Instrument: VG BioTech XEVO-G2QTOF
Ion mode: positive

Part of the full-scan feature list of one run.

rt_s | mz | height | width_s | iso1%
77 | 381.075 | 1.7e2 | 5 | -
77 | 307.084 | 1.5e2 | 4 | -
78 | 169.037 | 3.1e2 | 4 | -
78 | 127.034 | 2.2e2 | 4 | -
78 | 508.037 | 1.7e2 | 8 | -
80 | 495.064 | 3.6e2 | 6 | -
80 | 323.979 | 2.6e2 | 12 | -
80 | 305.968 | 2.3e2 | 9 | -
81 | 150.058 | 6.2e2 | 6 | -
81 | 424.139 | 6.0e2 | 8 | -
81 | 85.027 | 2.0e2 | 8 | -
81 | 133.034 | 1.5e2 | 7 | -
82 | 525.191 | 6.3e2 | 7 | -
82 | 160.133 | 2.9e2 | 6 | -
82 | 496.080 | 2.4e2 | 7 | -
82 | 426.005 | 1.5e2 | 12 | -
83 | 174.076 | 1.8e2 | 9 | -
83 | 163.057 | 1.3e2 | 8 | -
84 | 381.078 | 1.9e2 | 7 | -
85 | 102.054 | 6.6e2 | 13 | -
85 | 305.961 | 2.4e2 | 7 | -
85 | 127.039 | 2.0e2 | 10 | -
85 | 120.066 | 1.6e2 | 9 | -
85 | 444.170 | 5.8e2 | 8 | -
85 | 348.141 | 4.4e2 | 7 | -
85 | 427.011 | 2.0e2 | 2 | -
85 | 303.061 | 1.8e2 | 9 | -
86 | 527.208 | 4.7e2 | 5 | 18
86 | 772.154 | 4.0e2 | 4 | -
86 | 509.054 | 2.3e2 | 10 | -
86 | 229.152 | 2.0e2 | 5 | -
86 | 147.072 | 1.6e2 | 10 | -
86 | 309.163 | 1.5e2 | 8 | -
88 | 157.008 | 5.3e2 | 5 | -
88 | 130.122 | 4.9e2 | 6 | -
88 | 497.080 | 4.3e2 | 10 | -
88 | 137.043 | 3.0e2 | 7 | -
88 | 167.078 | 2.7e2 | 6 | -
88 | 294.004 | 1.6e2 | 8 | -
88 | 286.087 | 1.5e2 | 7 | -
89 | 426.007 | 4.6e2 | 6 | -
89 | 120.064 | 2.1e2 | 10 | -
89 | 509.041 | 1.6e2 | 10 | -
89 | 130.026 | 1.4e2 | 12 | -
89 | 510.056 | 1.4e2 | 10 | -
90 | 175.021 | 4.0e2 | 11 | -
90 | 256.125 | 3.6e2 | 4 | -
90 | 146.079 | 2.0e2 | 5 | -
90 | 287.981 | 1.3e2 | 8 | -
90 | 427.023 | 1.3e2 | 6 | -
90 | 230.989 | 5.2e2 | 7 | -
90 | 382.014 | 3.0e2 | 7 | -
90 | 335.936 | 2.9e2 | 6 | -
90 | 409.019 | 2.6e2 | 7 | -
91 | 263.958 | 4.4e2 | 5 | 23
91 | 201.955 | 2.8e2 | 10 | -
91 | 170.084 | 2.4e2 | 12 | -
92 | 147.028 | 5.1e2 | 10 | -
92 | 144.140 | 2.0e2 | 4 | -
92 | 174.051 | 1.9e2 | 4 | -
92 | 111.044 | 1.4e2 | 7 | -
92 | 114.053 | 2.5e2 | 8 | -
92 | 317.018 | 1.8e2 | 5 | -
93 | 144.137 | 3.5e2 | 6 | -
93 | 142.086 | 2.1e2 | 13 | -
93 | 335.949 | 2.1e2 | 5 | -
93 | 245.111 | 1.6e2 | 8 | -
94 | 332.561 | 1.7e2 | 8 | -
96 | 165.055 | 3.0e2 | 6 | -
96 | 182.081 | 2.9e2 | 8 | -
96 | 233.983 | 2.7e2 | 6 | -
96 | 664.120 | 2.1e2 | 7 | -
96 | 401.191 | 1.6e2 | 4 | -
96 | 189.098 | 1.4e2 | 6 | -
96 | 305.964 | 1.3e2 | 5 | -
96 | 130.050 | 5.4e2 | 9 | -
96 | 141.958 | 4.8e2 | 17 | -
96 | 428.030 | 1.9e2 | 9 | -
96 | 206.100 | 1.7e2 | 4 | -
96 | 262.998 | 1.4e2 | 8 | -
97 | 189.037 | 1.7e2 | 6 | -
97 | 146.079 | 2.3e2 | 3 | -
97 | 135.944 | 1.8e2 | 2 | -
97 | 130.013 | 1.8e2 | 4 | -
97 | 157.045 | 1.3e2 | 3 | -
98 | 96.960 | 1.5e2 | 5 | -
98 | 263.003 | 1.4e2 | 6 | -
98 | 122.070 | 3.4e2 | 5 | -
98 | 202.952 | 3.0e2 | 17 | -
98 | 123.054 | 2.2e2 | 8 | -
99 | 193.068 | 2.0e2 | 2 | -
99 | 148.062 | 1.4e2 | 8 | -
100 | 202.949 | 4.0e2 | 6 | -
100 | 344.090 | 1.8e2 | 6 | -
100 | 186.957 | 1.7e2 | 6 | -
100 | 335.944 | 1.7e2 | 3 | -
101 | 98.983 | 2.8e2 | 5 | -
101 | 147.027 | 2.0e2 | 2 | -
102 | 130.119 | 2.5e2 | 4 | -
102 | 143.959 | 1.8e2 | 4 | -
102 | 130.126 | 1.5e2 | 5 | -
102 | 130.008 | 3.3e2 | 9 | -
104 | 130.049 | 5.2e2 | 12 | -
104 | 321.211 | 3.4e2 | 5 | -
104 | 373.228 | 2.8e2 | 3 | -
104 | 82.027 | 1.6e2 | 5 | -
104 | 111.080 | 5.0e2 | 4 | -
104 | 113.963 | 2.1e2 | 6 | -
104 | 205.031 | 1.6e2 | 7 | -
104 | 100.040 | 1.6e2 | 5 | -
105 | 381.205 | 7.2e2 | 5 | -
105 | 101.023 | 5.5e2 | 7 | -
105 | 82.029 | 2.1e2 | 5 | -
105 | 127.034 | 1.4e2 | 6 | -
105 | 244.082 | 5.8e2 | 5 | -
105 | 130.005 | 2.6e2 | 9 | -
105 | 262.091 | 1.9e2 | 4 | -
105 | 102.055 | 1.8e2 | 4 | -
105 | 292.024 | 1.4e2 | 6 | -
105 | 207.005 | 1.4e2 | 4 | -
106 | 277.068 | 2.8e2 | 6 | -
106 | 222.043 | 2.0e2 | 6 | -
106 | 561.223 | 1.8e2 | 6 | -
107 | 136.077 | 3.3e2 | 6 | -
107 | 246.098 | 3.2e2 | 3 | -
107 | 426.159 | 3.1e2 | 3 | -
107 | 188.996 | 2.7e2 | 3 | -
107 | 264.112 | 1.9e2 | 5 | -
107 | 147.045 | 1.9e2 | 5 | -
107 | 376.192 | 2.4e2 | 3 | -
108 | 158.002 | 6.0e2 | 14 | -
108 | 142.049 | 5.2e2 | 5 | -
108 | 498.198 | 1.6e2 | 7 | -
108 | 206.012 | 1.5e2 | 10 | -
109 | 188.052 | 3.0e2 | 3 | -
109 | 420.220 | 1.9e2 | 3 | -
109 | 562.235 | 1.3e2 | 4 | -
109 | 188.064 | 6.6e2 | 5 | -
109 | 166.070 | 5.7e2 | 7 | -
109 | 93.070 | 4.8e2 | 5 | -
109 | 415.204 | 4.7e2 | 5 | -
109 | 156.040 | 4.0e2 | 7 | -
109 | 176.091 | 3.5e2 | 5 | -
109 | 352.138 | 3.4e2 | 5 | -
109 | 98.060 | 2.1e2 | 5 | -
110 | 416.200 | 2.6e2 | 7 | -
112 | 206.099 | 5.9e2 | 5 | -
112 | 116.070 | 5.8e2 | 9 | -
112 | 145.049 | 2.3e2 | 5 | -
112 | 84.044 | 1.8e2 | 8 | -
113 | 128.106 | 2.8e2 | 9 | -
113 | 136.061 | 2.5e2 | 5 | -
113 | 182.986 | 2.4e2 | 3 | -
113 | 102.012 | 1.8e2 | 6 | -
113 | 181.052 | 5.7e2 | 8 | -
113 | 188.125 | 1.9e2 | 7 | -
113 | 179.082 | 1.4e2 | 7 | -
114 | 198.147 | 2.3e2 | 9 | -
114 | 212.089 | 2.0e2 | 7 | -
114 | 259.005 | 1.5e2 | 3 | -
115 | 200.165 | 4.9e2 | 5 | -
115 | 202.952 | 3.5e2 | 13 | -
115 | 259.079 | 3.0e2 | 3 | -
115 | 349.948 | 2.6e2 | 4 | -
115 | 174.020 | 1.4e2 | 4 | -
115 | 169.973 | 1.3e2 | 7 | -
115 | 276.108 | 6.5e2 | 5 | -
115 | 171.029 | 5.0e2 | 6 | -
115 | 189.041 | 4.8e2 | 7 | -
115 | 83.013 | 3.2e2 | 5 | -
115 | 284.100 | 3.1e2 | 4 | -
115 | 216.125 | 2.2e2 | 5 | -
115 | 294.117 | 2.1e2 | 7 | -
115 | 467.012 | 1.7e2 | 6 | -
115 | 277.006 | 1.5e2 | 2 | -
116 | 202.180 | 5.3e2 | 5 | -
116 | 171.066 | 4.2e2 | 4 | -
116 | 422.017 | 4.1e2 | 5 | -
116 | 200.127 | 4.0e2 | 9 | -
116 | 437.052 | 2.4e2 | 3 | -
116 | 466.003 | 2.2e2 | 5 | -
116 | 144.067 | 2.2e2 | 2 | -
116 | 110.021 | 1.6e2 | 3 | -
116 | 111.018 | 1.6e2 | 4 | -
116 | 168.066 | 1.6e2 | 3 | -
116 | 147.028 | 1.5e2 | 9 | -
116 | 130.122 | 5.7e2 | 3 | -
116 | 204.084 | 3.0e2 | 5 | -
116 | 341.132 | 2.8e2 | 3 | -
116 | 138.055 | 2.8e2 | 8 | -
116 | 215.971 | 2.6e2 | 3 | -
116 | 139.038 | 2.4e2 | 8 | -
116 | 113.097 | 1.9e2 | 3 | -
117 | 161.044 | 6.9e2 | 6 | -
117 | 189.037 | 5.2e2 | 2 | -
117 | 158.002 | 3.6e2 | 7 | -
117 | 349.961 | 2.9e2 | 6 | -
117 | 256.997 | 2.5e2 | 4 | -
117 | 267.097 | 2.2e2 | 3 | -
117 | 130.049 | 2.0e2 | 4 | -
